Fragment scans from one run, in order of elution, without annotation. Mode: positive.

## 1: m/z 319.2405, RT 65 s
MZ <- c(162.9738, 240.9877, 180.9849, 242.9749, 164.9712, 243.1310, 252.9700, 259.9435, 119.9108, 236.9701, 163.9756, 240.9326, 116.9672, 252.0023, 281.9174, 164.0038, 140.9720, 241.9996, 257.9994, 207.1020, 165.9722, 261.0678, 262.0174, 147.9420, 181.1367, 185.0090, 149.9922, 54.0311, 199.0111, 258.9936)
height <- c(100, 54, 24, 9, 7, 7, 6, 6, 6, 6, 6, 6, 6, 6, 6, 5, 5, 5, 5, 5, 5, 5, 5, 5, 5, 5, 4, 4, 4, 4)

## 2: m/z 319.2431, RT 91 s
MZ <- c(162.9732, 240.9852, 180.9832, 241.9951, 182.9815, 162.9120, 145.1064, 243.9944, 212.9106, 243.9477, 163.0899, 181.9894, 239.0886, 197.9875, 124.1361, 175.0913, 243.1340, 314.8892, 242.9866, 147.0042, 238.9751, 258.9988, 172.8390, 303.0824, 184.9927, 240.9092, 163.9807, 134.9795, 259.1642, 241.1047, 299.2624, 317.2032, 164.9686)
height <- c(100, 64, 38, 14, 11, 10, 10, 10, 9, 9, 8, 8, 8, 8, 8, 8, 8, 8, 8, 8, 8, 8, 7, 7, 7, 7, 7, 6, 6, 6, 6, 6, 6)

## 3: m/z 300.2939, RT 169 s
MZ <- c(275.1939, 263.7369, 275.9273, 264.2316, 140.1396, 223.1067, 209.1604, 231.1153, 126.0123, 220.9394, 223.9577, 245.1582, 161.9505, 212.0806, 215.8009, 227.1470, 232.9580, 240.0464, 203.1510, 265.1091, 285.2282, 211.0628, 226.9671, 149.0429, 212.0441, 219.1262, 249.9839, 179.9597, 200.9725, 220.1071, 282.0573, 125.0268, 240.9940, 255.0472)
height <- c(100, 87, 81, 79, 77, 75, 69, 67, 64, 63, 62, 62, 61, 61, 61, 61, 61, 61, 60, 60, 60, 58, 58, 57, 57, 57, 57, 56, 56, 56, 56, 55, 55, 54)

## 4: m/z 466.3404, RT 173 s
MZ <- c(412.2851, 430.2908, 413.2813, 337.2559, 448.3058, 277.1931, 261.1321, 414.2957, 319.2428, 320.2393, 433.2102, 209.1366, 93.0714, 185.1959, 236.1631, 319.1559, 446.3152, 159.1189, 177.1225, 178.9469, 186.9007, 219.9995, 250.0881, 372.0488, 405.1788, 81.8750, 200.1460, 283.0983, 338.2787, 368.1740, 440.2016, 261.1804, 147.1177, 263.0977, 368.2198, 450.1965)
height <- c(100, 60, 41, 38, 18, 17, 16, 15, 14, 14, 13, 12, 12, 12, 11, 11, 11, 11, 10, 10, 10, 10, 10, 10, 10, 10, 10, 10, 10, 10, 10, 10, 10, 9, 9, 9)

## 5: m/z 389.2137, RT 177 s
MZ <- c(374.2166, 135.0264, 177.0851, 256.1257, 133.1045, 340.1584, 149.0889, 189.1299, 309.1219, 253.1309, 312.9809, 231.1357, 291.1712, 312.0942, 320.1088, 337.1478, 342.1569, 370.1272, 149.0260, 264.0438, 305.1505, 346.6940, 129.0690, 251.0831, 152.0243, 222.2423, 178.1061, 372.2016, 387.1941, 229.0707, 359.1894, 360.1947, 171.0666, 169.0940, 203.1225, 283.1345)
height <- c(100, 91, 82, 79, 72, 65, 62, 61, 61, 59, 59, 57, 57, 57, 57, 57, 57, 57, 55, 55, 55, 55, 53, 53, 52, 52, 51, 51, 51, 50, 50, 50, 49, 48, 48, 48)

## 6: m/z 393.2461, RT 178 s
MZ <- c(376.2288, 359.1757, 391.2961, 391.2086, 358.2122, 149.0225, 361.1999, 283.1498, 279.1402, 275.1697, 377.2285, 342.1907, 140.0493, 289.1725, 360.2010, 375.2208, 237.0738, 245.1536, 291.9564, 135.0774, 275.0651, 196.1098, 268.1802, 114.0324, 195.0049, 167.0249, 171.1220, 256.1004, 293.1732, 359.2242, 261.1514, 329.0587, 99.0414, 390.2173, 201.1520, 205.9376)
height <- c(100, 56, 49, 49, 47, 38, 36, 35, 34, 33, 32, 28, 26, 26, 26, 26, 22, 22, 22, 22, 22, 22, 22, 21, 21, 21, 21, 21, 21, 21, 20, 20, 20, 20, 19, 19)

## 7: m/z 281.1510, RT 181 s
MZ <- c(193.0824, 263.1227, 223.1637, 182.0782, 108.1222, 177.1024, 236.1626, 235.1203, 262.1851, 110.0658, 252.9132, 224.0962, 247.1823, 126.0975, 219.2221, 235.1543, 205.1392, 250.9830, 150.0777, 193.0537, 201.0210, 171.0854, 179.1015, 249.0539, 234.0838, 97.0277, 151.1084, 203.1032, 219.0531, 249.1167, 115.9835, 225.1035, 99.0832, 156.0262, 166.0262, 240.9452)
height <- c(100, 77, 76, 75, 73, 73, 72, 68, 68, 67, 67, 64, 64, 63, 63, 63, 61, 61, 60, 60, 60, 59, 59, 59, 57, 56, 56, 56, 56, 56, 55, 55, 53, 53, 52, 52)

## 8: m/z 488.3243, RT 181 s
MZ <- c(470.2839, 414.2715, 305.2036, 85.0551, 399.6973, 454.1620, 235.1264, 244.0600, 396.2034, 486.2959, 190.0265, 282.0948, 436.2564, 370.0862, 412.2705, 485.2856, 413.2704, 151.0790, 173.0198, 263.1367, 269.1465, 305.0923, 348.9593, 385.0871, 431.3030, 431.6874, 446.8455, 161.0959, 166.0723, 229.1527, 215.0828, 233.1104, 252.1383, 359.0623, 396.0846, 357.1001)
height <- c(100, 84, 39, 38, 36, 36, 34, 32, 32, 32, 32, 32, 32, 31, 31, 31, 31, 30, 30, 30, 30, 30, 29, 29, 29, 29, 29, 29, 29, 29, 28, 28, 28, 28, 28, 27)

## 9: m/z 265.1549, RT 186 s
MZ <- c(263.1257, 263.1575, 257.0568, 134.9826, 244.0563, 141.0710, 201.1588, 145.1052, 215.0560, 249.1193, 261.2990, 169.0683, 227.0845, 234.1533, 195.9455, 231.0845, 217.0864, 221.9518, 95.0866, 189.1656, 233.1594, 262.9538, 107.0485, 161.0956, 185.0900, 216.9662, 220.0966, 97.0079, 131.0917, 164.0647, 240.0396, 137.0927, 181.1016, 243.0602, 53.9125, 72.9989)
height <- c(100, 73, 62, 60, 59, 58, 57, 55, 55, 54, 54, 51, 51, 51, 49, 49, 47, 47, 46, 46, 46, 44, 43, 43, 43, 43, 43, 42, 42, 42, 42, 41, 41, 41, 40, 39)

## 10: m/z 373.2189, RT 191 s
MZ <- c(358.2195, 359.2256, 341.1718, 274.1622, 326.1898, 300.1819)
height <- c(100, 7, 7, 6, 5, 5)

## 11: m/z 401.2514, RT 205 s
MZ <- c(326.1370, 250.2160, 343.1767, 399.2155, 326.1871, 239.1011, 137.0672, 258.0985, 325.1746, 314.1129, 145.0993, 184.0708, 341.1363, 286.7163, 381.8519, 192.1420, 257.0987, 383.2242, 312.0352, 109.1011, 163.1103, 243.0565, 258.0665, 169.1203, 179.9600, 215.0505, 326.2312, 153.0669, 282.0277, 345.1253, 226.0748, 341.2063, 128.1056, 217.0046, 276.9105, 302.2101)
height <- c(100, 57, 37, 36, 34, 33, 30, 29, 28, 28, 27, 27, 27, 27, 27, 26, 26, 26, 25, 24, 24, 24, 24, 24, 24, 24, 24, 23, 23, 23, 23, 23, 22, 22, 22, 22)

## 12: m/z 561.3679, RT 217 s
MZ <- c(303.1525, 285.1382, 304.1550, 229.0819, 217.0772, 103.9848, 131.0062, 145.0233, 209.1144, 310.0819, 197.0950, 281.1705, 306.0972, 471.0260, 215.1174, 305.1647, 333.1983, 281.2224, 307.1915, 157.0967, 385.1644, 441.1704, 520.2287, 217.1069, 251.0928, 303.2139, 384.1924, 207.0158, 313.1925, 369.1938, 481.2315, 229.2788, 275.1180, 277.0526, 293.0662, 301.1270)
height <- c(100, 28, 24, 18, 18, 13, 12, 12, 10, 10, 10, 9, 9, 9, 9, 9, 9, 8, 8, 8, 8, 8, 8, 8, 8, 8, 8, 8, 8, 8, 8, 8, 8, 8, 8, 8)

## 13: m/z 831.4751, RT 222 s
MZ <- c(437.1924, 438.1966, 417.2147, 577.3047, 343.1797, 829.5211, 419.1264, 439.2004, 461.2534, 254.0824, 555.3154, 256.1455, 477.1718, 549.3046, 283.0649, 409.1267, 425.2483, 125.0983, 245.0652, 315.1510, 428.2373, 389.1203, 546.2823, 657.2404, 361.0827, 435.1804, 441.0734, 576.8129, 251.0460, 279.1277, 433.2187, 814.2810, 317.1504, 463.0783, 571.3956, 205.0821)
height <- c(100, 54, 15, 15, 8, 7, 7, 6, 6, 6, 6, 6, 6, 6, 5, 5, 5, 5, 5, 5, 5, 5, 5, 5, 5, 5, 5, 5, 5, 5, 5, 5, 5, 5, 5, 5)

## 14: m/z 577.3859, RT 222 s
MZ <- c(393.1272, 488.9209, 211.0967, 307.2339, 321.1389, 322.2177, 173.0407, 257.1084, 250.2142, 413.2189, 448.2306, 274.1390, 504.1499, 152.0689, 207.0997, 417.1689, 443.1675, 213.0647, 329.0089, 393.1746, 226.9556, 283.1152, 492.0945, 149.1380, 251.0018, 405.1710, 421.2111, 111.0284, 319.1846, 419.2242, 499.1641, 317.1787, 400.7364, 457.2293, 95.8588, 183.0571)
height <- c(100, 100, 93, 93, 93, 93, 91, 91, 87, 87, 87, 85, 85, 84, 84, 84, 82, 80, 80, 80, 78, 78, 78, 76, 76, 76, 76, 75, 75, 75, 75, 73, 73, 73, 71, 71)

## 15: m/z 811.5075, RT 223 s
MZ <- c(417.2240, 229.0744, 297.1358, 555.3214, 211.0629, 315.1435, 437.1870, 383.1716, 247.0846, 419.2255, 451.2312, 280.1312, 556.3244, 235.1337, 413.1946, 263.1478, 450.0021, 418.2260, 279.1251, 535.3546, 235.0867, 423.1290, 212.0684, 260.1683, 227.0575, 564.0878, 337.9568, 341.1659, 395.1714, 399.2255, 474.9355, 223.0581, 223.7915, 479.2674, 210.1753, 239.0970)
height <- c(100, 47, 34, 33, 31, 27, 26, 23, 18, 15, 14, 14, 13, 12, 11, 10, 10, 10, 10, 10, 10, 10, 10, 10, 9, 9, 9, 9, 9, 9, 9, 9, 9, 9, 9, 9)

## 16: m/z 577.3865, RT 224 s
MZ <- c(315.1471, 574.0337, 155.1075, 499.0590, 265.0807, 340.8531, 387.1828, 395.1340, 437.2209, 473.2208, 263.0976, 324.1710, 448.7317, 217.0573, 181.0777, 215.0504, 365.1136, 115.0017, 203.0822, 223.1545, 345.2102, 567.4009, 301.1418, 303.1621, 306.0278, 308.2599, 319.1177, 385.0007, 405.1546, 420.9738, 487.2319, 241.1766, 294.1748, 318.1326, 353.3784, 380.2045)
height <- c(100, 91, 76, 73, 63, 62, 60, 60, 60, 60, 58, 58, 58, 56, 55, 55, 55, 52, 52, 52, 51, 51, 50, 50, 50, 50, 50, 50, 50, 50, 50, 49, 49, 49, 49, 49)

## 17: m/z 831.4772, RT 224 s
MZ <- c(437.1933, 438.1908, 664.2896, 417.2256, 439.2002, 357.2068, 315.1047, 207.1019, 572.1755, 390.0194, 501.0751, 672.9818, 578.3333, 194.0752, 326.1233, 340.1333, 419.1545, 233.1132, 300.9691, 453.1670, 577.3430, 733.1011, 744.5482, 454.1614, 219.0911, 414.2184, 497.2770, 364.7297, 380.0842, 563.2131, 357.9049, 216.0293, 234.1322, 245.9038, 251.0552, 409.0941)
height <- c(100, 62, 13, 10, 9, 8, 7, 6, 6, 6, 6, 6, 5, 5, 5, 5, 5, 5, 5, 5, 5, 5, 5, 5, 5, 5, 5, 5, 5, 5, 5, 5, 5, 5, 5, 5)

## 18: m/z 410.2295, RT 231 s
MZ <- c(308.1764, 408.2737, 227.2175, 391.3604, 129.0600, 258.0597, 406.2003, 226.2143, 313.2205, 407.2398, 253.9962, 315.1549, 116.9907, 309.1549, 408.2285, 161.0963, 207.9905, 235.1654, 351.2635, 117.9982, 154.9858, 175.0700, 195.0253, 140.1623, 280.0919, 283.2116, 119.0838, 153.0223, 228.2191, 229.0888, 408.1832, 215.0560, 237.1565, 183.0270, 204.9876, 261.0866)
height <- c(100, 79, 53, 51, 44, 43, 42, 41, 41, 41, 40, 40, 40, 40, 40, 39, 39, 39, 39, 38, 38, 38, 38, 37, 37, 37, 36, 36, 36, 36, 36, 35, 35, 35, 35, 35)

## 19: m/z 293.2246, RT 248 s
MZ <- c(207.0984, 235.1294, 291.1912, 275.2003, 152.0798, 245.0553, 144.1894, 277.1801, 123.8500, 171.0146, 222.1326, 107.0546, 260.1516, 201.0797, 157.0990, 107.0855, 276.1984, 109.0976, 183.1293, 193.1140, 211.0627, 223.1482, 236.2012, 66.0300, 221.0778, 160.1308, 237.1866, 203.0289, 212.0689, 214.9917, 219.0760, 286.1207, 108.0040, 208.0392, 215.0676, 235.0403)
height <- c(100, 84, 51, 49, 30, 20, 20, 19, 19, 17, 17, 17, 17, 17, 16, 16, 16, 16, 16, 16, 16, 16, 16, 15, 15, 15, 15, 14, 14, 14, 14, 14, 14, 13, 13, 13)

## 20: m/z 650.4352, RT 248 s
MZ <- c(255.0821, 382.1821, 256.0874, 224.1634, 383.1859, 368.1635, 495.2711, 325.1718, 210.1464, 648.3835, 306.1631, 448.7478, 100.1098, 257.0983, 98.9780, 529.5804, 457.5005, 255.1387, 502.1039, 479.2815, 572.5888, 355.2639, 98.9978, 135.0634, 197.0753, 338.1682, 142.1197, 224.0768, 257.1588, 369.2859, 510.7615, 352.1929, 512.2965, 533.3933, 609.7141, 363.7870)
height <- c(100, 60, 44, 27, 26, 19, 19, 15, 14, 14, 13, 12, 11, 11, 10, 10, 9, 9, 9, 9, 9, 9, 8, 8, 8, 8, 8, 8, 8, 8, 8, 8, 8, 8, 8, 8)

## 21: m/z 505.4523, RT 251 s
MZ <- c(489.2629, 321.2763, 159.1175, 226.0624, 133.1022, 439.1408, 381.3224, 379.9828, 235.1288, 275.0551, 279.2368, 335.1737, 102.0447, 145.0990, 215.1376, 149.1327, 152.1495, 251.1873, 357.9458, 362.3611, 386.2312, 247.1819, 284.1435, 292.1706, 488.4218, 179.1436, 95.0872, 153.0814, 239.1929, 289.1676, 293.2497, 194.1941, 350.3129, 446.2260, 93.0693, 165.1294)
height <- c(100, 70, 69, 69, 68, 65, 64, 62, 61, 61, 61, 61, 60, 60, 60, 58, 58, 58, 58, 58, 58, 57, 57, 57, 57, 56, 55, 55, 55, 55, 55, 53, 53, 53, 52, 52)

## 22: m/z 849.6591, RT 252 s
MZ <- c(309.1728, 579.3903, 327.1807, 291.1618, 580.3938, 345.1934, 310.1734, 292.1650, 311.1504, 328.1857, 582.3726, 311.1809, 437.1855, 581.3747, 585.3997, 692.2410, 367.1964, 330.1861, 579.2855, 358.0062, 552.0739, 158.0960, 519.2349, 650.4246, 175.0358, 634.3335, 543.3660, 713.7227, 456.2926, 585.4413, 495.2895, 831.2513, 293.1764, 376.1634, 349.1890, 498.2806)
height <- c(100, 96, 52, 43, 42, 21, 18, 13, 12, 11, 11, 11, 10, 10, 8, 8, 8, 8, 8, 7, 7, 7, 7, 7, 7, 7, 7, 7, 6, 6, 6, 6, 6, 6, 6, 6)

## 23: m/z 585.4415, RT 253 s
MZ <- c(315.1905, 316.1931, 317.1898, 140.9623, 443.1585, 313.1701, 549.3872, 133.1023, 255.1203, 130.0432, 157.1016, 309.1095, 362.1454, 319.1519, 315.2457, 328.9757, 335.1447, 506.1931, 536.3440, 191.1388, 218.0580, 329.1887, 332.1715, 429.1182, 353.1760, 107.0485, 312.1794, 482.1093, 117.0682, 264.7786, 295.1823, 309.1783, 501.3998, 379.3934, 430.1123, 451.8564)
height <- c(100, 18, 14, 9, 8, 8, 8, 7, 7, 7, 7, 6, 6, 6, 6, 6, 6, 6, 6, 6, 6, 6, 6, 6, 5, 5, 5, 5, 5, 5, 5, 5, 5, 5, 5, 5)

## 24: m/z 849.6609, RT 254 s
MZ <- c(579.3912, 327.1821, 309.1720, 580.3970, 291.1604, 581.3929, 561.3826, 583.3904, 311.1749, 315.1931, 360.8136, 585.4084, 563.3662, 292.1578, 504.5692, 347.1949, 577.3665, 719.8241, 326.1698, 845.4874, 400.2737, 293.1397, 345.1906, 370.1391, 509.1665, 753.3277, 223.1514, 385.2035, 481.2824, 580.2730, 582.3997, 758.0110, 575.2690, 677.7657, 735.3604, 785.2771)
height <- c(100, 62, 38, 27, 18, 11, 9, 8, 8, 8, 7, 7, 7, 6, 6, 6, 6, 6, 6, 6, 6, 6, 6, 6, 5, 5, 5, 5, 5, 5, 5, 5, 5, 5, 5, 5)

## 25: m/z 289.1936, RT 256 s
MZ <- c(165.1192, 131.0803, 177.1275, 135.1191, 269.2251, 273.2174, 145.1039, 180.9838, 287.1542, 201.0431, 287.2414, 126.1509, 213.1660, 232.9671, 242.9166, 224.0114, 249.1884, 183.0917, 205.0504, 213.9542, 117.0661, 119.0925, 195.0328, 215.1378, 215.1641, 211.1089, 217.1920, 287.3179, 109.1010, 133.1023, 183.1322, 185.9765, 250.9225, 269.1786, 107.0506, 134.0063)
height <- c(100, 71, 69, 44, 44, 43, 42, 42, 42, 41, 41, 40, 40, 40, 40, 39, 39, 38, 38, 38, 37, 37, 37, 37, 37, 37, 37, 37, 36, 36, 36, 36, 36, 36, 35, 35)

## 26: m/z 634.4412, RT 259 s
MZ <- c(632.3935, 239.0901, 366.1874, 352.1693, 367.1841, 240.0922, 384.9846, 381.9718, 364.1783, 630.7594, 632.4451, 377.2333, 463.1758, 557.0700, 364.0833, 339.2034, 97.0666, 238.0708, 324.1490, 337.1005, 167.0197, 246.1438, 282.1475, 354.1566, 548.6699, 576.7733, 156.1376, 287.2384, 362.2211, 100.1098, 366.0950, 479.2735, 133.9924, 402.4585, 561.7302, 237.1167)
height <- c(100, 93, 78, 37, 32, 31, 27, 26, 26, 25, 24, 23, 23, 22, 22, 21, 20, 20, 20, 20, 20, 20, 20, 20, 20, 20, 19, 19, 19, 19, 19, 19, 19, 19, 19, 18)

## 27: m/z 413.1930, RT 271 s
MZ <- c(239.0941, 325.1657, 307.1516, 257.1063, 275.1214, 345.1768, 376.1135, 247.0880, 157.0992, 107.0486, 307.0696, 408.7880, 333.1949, 205.0818, 116.9822, 156.8549, 165.0580, 411.2407, 145.0225, 138.9727, 195.0746, 325.2970, 251.1781, 253.1027, 302.1383, 193.0921, 225.0882, 245.0992, 410.2017, 304.8867, 411.1172, 112.0709, 240.0990, 275.0985, 329.1492, 336.2526)
height <- c(100, 99, 95, 70, 68, 66, 59, 51, 50, 47, 47, 47, 45, 44, 44, 43, 43, 43, 42, 40, 39, 39, 38, 38, 38, 38, 38, 38, 38, 36, 36, 35, 35, 35, 35, 35)

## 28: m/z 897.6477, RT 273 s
MZ <- c(611.3823, 257.1054, 307.1568, 325.1672, 239.0937, 275.1161, 612.3858, 343.1774, 439.2355, 507.2990, 326.1712, 331.1819, 258.1087, 613.3859, 508.3019, 308.1590, 240.0974, 440.2339, 617.4009, 575.3570, 344.1818, 495.2968, 313.1716)
height <- c(100, 49, 47, 46, 41, 29, 27, 22, 20, 12, 10, 10, 9, 8, 7, 7, 6, 5, 5, 5, 5, 5, 4)

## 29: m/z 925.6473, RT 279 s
MZ <- c(639.3807, 313.1711, 331.1849, 640.3809, 353.1664, 257.1105, 641.3893, 354.1697, 245.1094, 216.1069, 922.0117, 314.1757, 923.0193, 332.1882, 233.1096, 611.3842, 343.1699, 336.2603, 239.0911, 275.1135, 298.1847, 325.1699, 371.1740, 143.9746, 215.1002, 187.0712)
height <- c(100, 47, 43, 35, 26, 16, 14, 12, 11, 11, 10, 10, 9, 8, 8, 7, 5, 5, 5, 5, 5, 5, 5, 5, 4, 4)

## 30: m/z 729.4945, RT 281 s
MZ <- c(443.2397, 309.2035, 383.2180, 235.1299, 444.2405, 310.2047, 323.1971, 445.2473, 384.2232, 461.2520, 441.2788, 442.2931, 425.2464, 462.2499, 324.1980, 221.1135, 237.1230, 236.1360)
height <- c(100, 82, 50, 33, 25, 19, 15, 13, 12, 9, 7, 6, 6, 5, 5, 4, 4, 4)

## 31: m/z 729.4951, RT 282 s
MZ <- c(443.2397, 309.2028, 383.2173, 444.2441, 310.2068, 235.1289, 445.2493, 323.1983, 461.2477, 384.2223, 401.2299)
height <- c(100, 90, 31, 26, 15, 11, 7, 7, 7, 6, 5)

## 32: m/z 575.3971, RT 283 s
MZ <- c(291.1927, 289.1752, 292.1961, 309.2023, 235.1314)
height <- c(100, 23, 20, 17, 6)

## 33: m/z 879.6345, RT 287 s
MZ <- c(593.3714, 307.1559, 325.1682, 313.1736, 343.1775, 594.3727, 575.3594, 463.2855, 479.2672, 326.1700, 367.1978, 599.3839, 327.1999, 344.1807, 291.1791, 213.0966, 507.2974, 241.1240, 480.2702, 491.3153, 577.3768, 576.3573, 308.1623, 395.2258, 311.1665, 595.3739, 231.1022, 495.3116, 328.1982, 396.2283, 223.0680, 508.3027, 310.1968, 492.3102, 597.3469, 259.1464)
height <- c(100, 92, 87, 44, 39, 34, 22, 22, 18, 17, 15, 13, 12, 12, 12, 12, 11, 11, 10, 10, 10, 10, 9, 8, 7, 7, 7, 7, 7, 7, 6, 6, 6, 6, 6, 5)

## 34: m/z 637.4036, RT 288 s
MZ <- c(634.4042, 239.0861, 635.4083, 224.1653, 366.1850, 365.1525, 619.3523, 369.1862, 383.1695, 350.1597, 397.1809, 384.1664, 352.2482, 246.1437, 510.2654, 492.2469, 620.3519, 241.0889, 215.0941, 494.2806, 379.1758, 353.1843, 352.1764, 351.1668, 269.1014, 210.1476, 257.1067, 333.1621, 179.0931, 240.0919, 382.1762, 417.2007, 465.3975, 526.3295, 247.0788, 339.2088)
height <- c(100, 90, 72, 41, 36, 34, 31, 30, 28, 25, 24, 22, 20, 18, 18, 17, 17, 16, 14, 14, 14, 14, 13, 13, 13, 13, 13, 12, 12, 12, 11, 11, 11, 11, 10, 10)

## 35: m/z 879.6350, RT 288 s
MZ <- c(593.3727, 307.1562, 325.1676, 343.1787, 313.1744, 594.3763, 479.2661, 326.1705, 575.3571, 344.1841, 507.2992, 463.2819, 308.1552, 480.2643, 310.1973, 327.2049, 291.1801, 599.3948, 309.1868, 576.3672, 239.0947, 292.1790, 241.1268, 329.1618, 423.2574, 559.3860, 195.0880, 367.1919, 229.0750, 311.1832, 395.1733, 331.1845, 341.1679, 591.3306, 216.1023, 396.2293)
height <- c(100, 80, 78, 58, 47, 44, 36, 27, 24, 20, 19, 19, 19, 15, 13, 13, 11, 10, 10, 8, 8, 8, 8, 8, 8, 8, 8, 8, 7, 7, 7, 7, 6, 6, 6, 6)

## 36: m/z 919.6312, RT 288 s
MZ <- c(633.3666, 639.3808, 634.3665, 313.1719, 349.1668, 325.1654, 307.1583, 331.1582, 637.3588, 635.3897, 347.1583, 611.3843, 367.1748, 529.2820, 291.1254, 433.1854, 239.0994, 405.1572, 366.1674, 343.1831, 229.0739, 501.2612, 309.1349, 211.0660, 612.3853, 479.2639, 503.2679, 411.2064, 308.1588, 350.1682, 401.1462, 617.3552, 241.0743, 790.9874, 251.0993, 247.0846)
height <- c(100, 61, 47, 41, 41, 39, 37, 35, 32, 32, 31, 31, 25, 24, 24, 23, 21, 21, 20, 20, 20, 20, 19, 18, 18, 18, 17, 16, 16, 15, 15, 14, 14, 14, 13, 13)

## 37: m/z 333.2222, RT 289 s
MZ <- c(207.1455, 229.1308, 313.2449, 173.1318, 217.1309, 287.2303, 257.1697, 331.2560, 206.1731, 230.1330, 155.1417, 325.2418, 125.1254, 208.1497, 247.1396, 245.1700, 329.2342, 66.9327, 247.1873, 249.1661, 262.1502, 191.1352, 213.7784, 245.2085, 237.2286, 290.2174, 291.2564, 188.1182, 235.1461, 236.2271, 258.1821, 316.2465, 170.1590, 197.0976, 289.2127, 107.1118)
height <- c(100, 38, 28, 26, 22, 22, 20, 20, 19, 18, 17, 17, 13, 13, 13, 12, 12, 12, 12, 11, 10, 10, 10, 10, 10, 9, 9, 9, 9, 9, 9, 9, 9, 9, 9, 9)

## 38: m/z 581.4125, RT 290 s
MZ <- c(292.2613, 291.2583, 293.2666, 313.2419, 309.2746, 296.3232, 310.2760, 307.2264, 275.2585, 325.2474, 207.1498, 147.1459, 407.4043, 208.1479, 297.3208, 294.2710, 424.2726, 241.1299, 239.1540, 235.2578, 481.3908, 561.4954, 343.2653, 145.1366, 87.8839, 332.3004, 97.1219, 315.2623, 336.6688, 259.1424, 203.2337, 272.9427, 292.2185)
height <- c(100, 97, 31, 13, 13, 12, 12, 8, 8, 7, 7, 7, 6, 6, 6, 6, 6, 5, 5, 5, 5, 5, 5, 5, 5, 5, 4, 4, 4, 4, 4, 4, 4)

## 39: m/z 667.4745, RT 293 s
MZ <- c(381.2238, 382.2259, 363.2112, 380.1882, 309.2017, 310.2081, 383.2214, 336.2583, 379.1810, 399.2299, 291.1988, 273.1147, 364.2157)
height <- c(100, 28, 12, 8, 8, 8, 7, 6, 6, 5, 5, 5, 4)

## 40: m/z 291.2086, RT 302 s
MZ <- c(211.0652, 229.0738, 161.1387, 203.1467, 289.0778, 279.6927, 233.1648, 173.1329, 253.2231, 140.1013, 193.1557, 149.1281, 133.1001, 142.1227, 151.1179, 91.0518, 160.1367, 165.0580, 203.0916, 238.1172, 261.0966, 56.0703, 185.0712, 196.0599, 275.1966, 105.0678, 258.1047, 263.1427, 96.0751, 250.0439, 289.1792, 124.1206, 131.0781, 127.1208, 185.1281, 145.0989)
height <- c(100, 82, 66, 65, 60, 56, 55, 53, 52, 51, 50, 49, 48, 48, 48, 46, 46, 46, 46, 46, 46, 44, 44, 44, 44, 43, 43, 43, 42, 42, 42, 41, 41, 40, 40, 39)

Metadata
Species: Cyanobacteria
Mass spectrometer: maXis
Preparation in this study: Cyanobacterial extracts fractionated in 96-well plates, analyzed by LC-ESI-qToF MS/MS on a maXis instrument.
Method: LC-ESI-qToF MS/MS, maXis
Title: Cyanobacteria
